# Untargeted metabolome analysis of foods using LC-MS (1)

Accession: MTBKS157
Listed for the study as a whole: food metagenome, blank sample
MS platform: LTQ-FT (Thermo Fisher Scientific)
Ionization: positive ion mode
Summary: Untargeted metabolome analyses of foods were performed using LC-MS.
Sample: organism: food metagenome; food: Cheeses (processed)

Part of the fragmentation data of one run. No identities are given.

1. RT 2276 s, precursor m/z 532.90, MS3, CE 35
175.197 93
270.252 123
288.247 156
298.229 107
324.130 120
353.870 102
362.401 361
371.576 79
383.474 45
401.433 124
408.018 41
419.140 545
427.833 999
428.620 65
429.347 49
438.252 100
439.230 81
497.374 146
498.484 213
515.423 278
518.760 49
524.210 889

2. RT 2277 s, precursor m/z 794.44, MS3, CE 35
228.344 64
243.821 75
281.168 62
340.129 112
357.961 357
409.176 67
435.319 112
436.309 140
454.284 100
471.349 286
550.434 86
567.470 999
584.476 496
636.239 160
663.061 61
664.203 290
681.406 416
694.272 50
705.859 47
748.967 57
776.614 313
777.526 352

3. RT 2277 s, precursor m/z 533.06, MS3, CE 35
175.229 156
194.393 47
288.369 74
324.128 175
336.202 67
348.781 47
359.295 60
371.373 299
383.502 69
401.301 256
410.576 54
419.141 505
427.796 999
438.257 121
439.141 102
480.441 123
482.364 93
497.485 99
498.560 314
515.619 130
523.874 342
524.548 518

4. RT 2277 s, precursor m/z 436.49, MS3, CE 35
211.316 58
226.234 77
228.125 290
229.226 47
288.484 125
289.162 92
369.433 47
371.234 147
410.322 70
418.863 96
427.832 999

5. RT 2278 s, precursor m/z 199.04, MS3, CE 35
85.929 999

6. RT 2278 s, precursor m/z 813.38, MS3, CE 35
438.256 100
454.275 130
455.345 104
472.321 236
567.355 244
568.214 137
571.588 143
584.838 109
585.498 130
664.420 134
665.269 100
666.318 118
681.562 121
682.383 288
683.301 122
698.289 99
699.601 190
777.814 167
778.632 285
794.418 425
795.458 873
796.397 999

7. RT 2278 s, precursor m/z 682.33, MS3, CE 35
190.765 51
341.230 141
342.147 128
359.218 406
382.757 42
438.151 61
439.279 47
453.733 52
454.673 80
455.395 108
472.182 267
549.985 70
552.260 53
567.403 982
568.521 103
569.127 60
637.354 68
646.659 73
647.300 242
654.392 114
664.196 734
665.292 999

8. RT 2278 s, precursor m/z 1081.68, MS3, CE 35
340.294 57
436.403 85
471.434 105
498.277 132
515.474 453
539.296 121
567.391 209
584.348 98
638.293 64
664.405 143
680.612 80
723.444 63
724.497 59
741.622 137
759.084 55
777.385 97
794.475 999
1039.675 141
1046.760 83
1047.789 58
1063.619 561
1064.706 994

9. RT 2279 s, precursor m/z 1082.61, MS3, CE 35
438.253 60
454.160 68
515.436 218
539.580 46
567.433 172
619.386 55
627.380 46
644.703 60
664.391 49
690.155 41
724.277 51
741.698 46
776.351 41
794.494 547
795.594 56
819.338 49
871.774 65
953.523 46
1047.332 51
1063.880 317
1064.656 999
1065.646 201

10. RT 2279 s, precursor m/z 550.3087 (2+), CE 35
288.217 201
401.355 150
427.787 263
436.339 440
436.962 192
438.106 141
515.404 483
516.564 157
532.768 999
533.471 375
541.285 323
567.428 340
644.547 475
645.511 154
758.507 560
759.611 228
794.459 538
795.381 292
871.649 495
872.665 156
907.379 457
908.413 267

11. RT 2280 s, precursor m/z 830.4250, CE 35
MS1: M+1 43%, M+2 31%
438.346 79
471.274 130
472.319 148
489.283 182
550.163 90
567.332 644
568.324 188
585.341 498
602.282 368
664.370 101
665.340 153
681.447 257
682.329 646
683.329 110
699.335 425
778.382 163
785.518 90
794.581 405
795.491 605
796.494 599
812.386 487
813.443 999

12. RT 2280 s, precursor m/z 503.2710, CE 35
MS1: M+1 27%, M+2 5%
197.104 116
225.074 50
243.103 999
244.192 159
261.090 773
262.081 106
372.152 814
373.233 187
390.125 47
457.255 50
485.245 534
486.329 141
